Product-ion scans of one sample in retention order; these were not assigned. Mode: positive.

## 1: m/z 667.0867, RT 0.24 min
+ [<10%]: 554.8994
++ [10-40%]: 540.0103, 623.0344
+++ [>40%]: 622.0289

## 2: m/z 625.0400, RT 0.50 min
+ [<10%]: 477.9888, 558.0170
++ [10-40%]: 540.0052, 623.0311
+++ [>40%]: 622.0283

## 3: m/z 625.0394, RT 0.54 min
+ [<10%]: 477.9890, 558.0161
++ [10-40%]: 540.0057, 623.0315
+++ [>40%]: 622.0286

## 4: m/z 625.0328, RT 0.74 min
+ [<10%]: 477.9895, 558.0167
++ [10-40%]: 540.0057, 623.0314
+++ [>40%]: 622.0285

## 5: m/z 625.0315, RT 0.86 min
+ [<10%]: 477.9907, 558.0167
++ [10-40%]: 540.0062, 623.0317
+++ [>40%]: 622.0289

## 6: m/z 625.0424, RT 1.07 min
+ [<10%]: 477.9893, 558.0184
++ [10-40%]: 540.0057, 623.0313
+++ [>40%]: 622.0288

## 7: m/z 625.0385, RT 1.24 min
+ [<10%]: 477.9890, 558.0167
++ [10-40%]: 540.0061, 623.0314
+++ [>40%]: 622.0285

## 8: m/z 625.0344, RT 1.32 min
+ [<10%]: 477.9884, 558.0174
++ [10-40%]: 540.0062, 623.0320
+++ [>40%]: 622.0291

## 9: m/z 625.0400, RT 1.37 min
+ [<10%]: 477.9890, 558.0170
++ [10-40%]: 540.0056, 623.0309
+++ [>40%]: 622.0284

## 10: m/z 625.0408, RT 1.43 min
+ [<10%]: 477.9894, 558.0162
++ [10-40%]: 540.0061, 623.0318
+++ [>40%]: 622.0287

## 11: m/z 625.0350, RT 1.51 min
+ [<10%]: 477.9888, 558.0161
++ [10-40%]: 540.0067, 623.0320
+++ [>40%]: 622.0292

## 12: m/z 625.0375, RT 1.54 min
+ [<10%]: 477.9899, 558.0157
++ [10-40%]: 540.0064, 623.0313
+++ [>40%]: 622.0284

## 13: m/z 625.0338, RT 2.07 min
+ [<10%]: 477.9906, 558.0181
++ [10-40%]: 540.0062, 623.0319
+++ [>40%]: 622.0288

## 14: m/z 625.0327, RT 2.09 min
+ [<10%]: 393.9697, 477.9895, 558.0164
++ [10-40%]: 540.0058, 623.0323
+++ [>40%]: 622.0287

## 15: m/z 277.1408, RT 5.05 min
+ [<10%]: 120.9985, 220.0606
++ [10-40%]: 173.0556, 183.0377, 202.0515, 277.1390
+++ [>40%]: 201.0457, 219.0569

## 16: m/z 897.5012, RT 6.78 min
+ [<10%]: 181.0833, 209.0780
+++ [>40%]: 897.4984

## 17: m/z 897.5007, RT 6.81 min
+ [<10%]: 209.0835
+++ [>40%]: 897.4967

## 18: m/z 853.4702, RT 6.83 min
+ [<10%]: 123.0417, 181.0811, 195.1388, 341.1529, 365.1504
+++ [>40%]: 853.4719

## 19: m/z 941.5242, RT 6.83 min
+ [<10%]: 493.2656
+++ [>40%]: 941.5251

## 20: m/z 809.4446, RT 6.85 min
+ [<10%]: 253.1042
+++ [>40%]: 809.4431

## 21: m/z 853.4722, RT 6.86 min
+ [<10%]: 253.1087, 378.8369
+++ [>40%]: 853.4729

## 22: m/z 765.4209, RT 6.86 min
+ [<10%]: 123.0425, 394.3238, 395.2677
+++ [>40%]: 765.4214

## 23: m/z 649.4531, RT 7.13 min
+ [<10%]: 179.0669, 207.0996, 209.0774, 329.1549
++ [10-40%]: 123.0414
+++ [>40%]: 649.4536

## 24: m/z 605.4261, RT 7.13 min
+++ [>40%]: 605.4245

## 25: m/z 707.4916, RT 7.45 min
+ [<10%]: 133.1003, 237.1084, 253.1032, 267.1210, 293.1317, 295.1515, 409.2251, 500.0641
+++ [>40%]: 707.4925

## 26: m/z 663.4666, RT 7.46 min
+ [<10%]: 123.0410, 181.0839, 237.1082, 309.1330, 311.1447, 376.3241, 377.3273
+++ [>40%]: 663.4659

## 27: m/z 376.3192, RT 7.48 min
++ [10-40%]: 343.2224
+++ [>40%]: 376.3188

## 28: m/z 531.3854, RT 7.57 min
+ [<10%]: 137.0564, 209.0796, 236.1259, 237.1135, 283.1201, 489.2365
++ [10-40%]: 123.0429
+++ [>40%]: 531.3866

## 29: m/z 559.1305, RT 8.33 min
+ [<10%]: 123.0406, 137.0560, 197.0814, 283.0489, 283.1159, 287.0031, 295.1459, 301.0594, 557.4113
+++ [>40%]: 559.1309

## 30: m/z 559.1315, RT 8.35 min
+ [<10%]: 80.9473, 165.0874, 179.0682, 179.1055, 195.0999, 197.0778, 211.0991, 225.0618, 237.1119, 267.1235, 295.1505, 313.1681, 499.2521
+++ [>40%]: 559.1310

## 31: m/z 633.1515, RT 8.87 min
+ [<10%]: 123.0436, 177.0948, 181.0821, 193.0822, 209.0751, 237.1057, 295.1488, 300.0620, 329.1659, 355.0685, 357.0693, 369.1994, 631.4343
+++ [>40%]: 633.1490

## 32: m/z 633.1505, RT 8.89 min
+ [<10%]: 123.0413, 137.0568, 181.0820, 193.0876, 197.0777, 211.0972, 237.1074, 255.1215, 287.0085, 329.1605, 357.0736, 358.0658, 373.0983
+++ [>40%]: 633.1510

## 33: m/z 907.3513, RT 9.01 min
+ [<10%]: 209.0787, 221.1180, 251.1251, 453.2176
+++ [>40%]: 907.3489

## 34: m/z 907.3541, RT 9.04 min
+ [<10%]: 197.0741, 209.0721, 255.1187, 353.1660
+++ [>40%]: 907.3514

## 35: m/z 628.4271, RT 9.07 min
+ [<10%]: 123.0398, 179.0639, 181.0844, 204.0438, 209.0790, 223.0605, 227.1301, 237.1076, 293.0896, 295.1594
++ [10-40%]: 267.1179, 279.0914, 292.0923
+++ [>40%]: 291.0912

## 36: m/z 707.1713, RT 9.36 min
+ [<10%]: 123.0398, 137.0586, 209.0806, 237.1134, 267.1220, 329.1531, 355.0688, 361.0256, 385.1890, 403.1849, 443.2135, 704.5286, 705.3789
+++ [>40%]: 707.1692

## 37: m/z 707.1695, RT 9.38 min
+ [<10%]: 123.0395, 181.0836, 197.0782, 295.1538, 299.0648, 355.0706, 356.0742, 357.0657, 361.0294, 373.1006, 379.1709, 401.1796, 705.3641
+++ [>40%]: 707.1691

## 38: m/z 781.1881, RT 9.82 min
+ [<10%]: 123.0431, 137.0562, 197.0789, 209.0770, 223.0630, 237.1102, 255.1219, 267.1214, 295.1479, 355.0681, 356.0695, 357.0652, 358.0725
+++ [>40%]: 781.1866

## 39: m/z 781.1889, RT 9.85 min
+ [<10%]: 123.0407, 137.0578, 181.0860, 197.0779, 237.1106, 267.1216, 293.1326, 299.0649, 300.0652, 355.0670, 357.0686, 359.0280, 361.0304
+++ [>40%]: 781.1903

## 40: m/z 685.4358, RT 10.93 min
+ [<10%]: 123.0418, 137.0567, 179.0689, 181.0832, 193.0823, 197.0788, 209.0780, 237.1074, 295.1522, 327.1451, 329.1600, 369.1856, 385.1805
+++ [>40%]: 685.4359

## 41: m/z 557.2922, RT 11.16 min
++ [10-40%]: 137.0581, 179.0673, 193.0825, 197.0772, 223.0932, 235.1321, 555.2778, 557.2988
+++ [>40%]: 123.0416, 181.0827, 195.0987, 209.0793, 237.1104, 295.1499

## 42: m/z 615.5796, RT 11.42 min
+ [<10%]: 137.0573, 181.0842, 193.0806, 195.0988, 197.0769, 223.0919, 295.1526, 309.1687, 311.1474, 329.1590, 613.3642
++ [10-40%]: 123.0417, 237.1090
+++ [>40%]: 615.5796

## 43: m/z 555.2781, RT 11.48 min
++ [10-40%]: 137.0569, 179.0675, 197.0751
+++ [>40%]: 123.0410, 181.0842, 193.0823, 195.0996, 209.0770, 223.0919, 235.1308, 237.1093, 251.1244, 295.1540, 553.2908

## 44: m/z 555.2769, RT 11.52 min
++ [10-40%]: 137.0573, 197.0778, 239.1230, 553.2896
+++ [>40%]: 123.0424, 179.0682, 181.0832, 195.0974, 209.0773, 211.0952, 235.1295, 237.1103, 251.1254, 295.1479

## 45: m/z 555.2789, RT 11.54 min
++ [10-40%]: 193.0852, 195.0984, 216.9221, 555.2807
+++ [>40%]: 123.0423, 181.0849, 197.0783, 209.0773, 237.1103, 251.1225, 255.1217, 295.1516, 311.1475, 553.2974

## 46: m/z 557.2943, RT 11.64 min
++ [10-40%]: 158.9638, 193.0835, 226.9508, 295.1520
+++ [>40%]: 123.0427, 137.0577, 179.0685, 181.0834, 195.0987, 197.0777, 209.0774, 223.0947, 237.1099, 555.2834

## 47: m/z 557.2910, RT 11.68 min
++ [10-40%]: 158.9644, 221.1149, 223.0952, 235.1325, 253.1417, 255.1203, 555.3202
+++ [>40%]: 123.0420, 137.0567, 181.0831, 195.0990, 237.1100, 295.1539, 557.2946

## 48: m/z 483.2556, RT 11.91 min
++ [10-40%]: 137.0562, 177.0876, 179.0685, 195.0992, 209.0775, 293.1366, 295.1517, 353.1933, 481.2734, 483.2599
+++ [>40%]: 123.0417, 181.0831, 193.0838, 237.1088

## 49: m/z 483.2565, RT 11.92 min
++ [10-40%]: 179.0670, 197.0750, 209.0766, 223.0935, 235.1295, 251.1237, 293.1404, 481.2706, 483.2563
+++ [>40%]: 123.0415, 181.0827, 195.0992, 237.1082, 295.1517

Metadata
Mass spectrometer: maXis
Run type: blank
Title: SD Zoo - Rhino serum - 2020
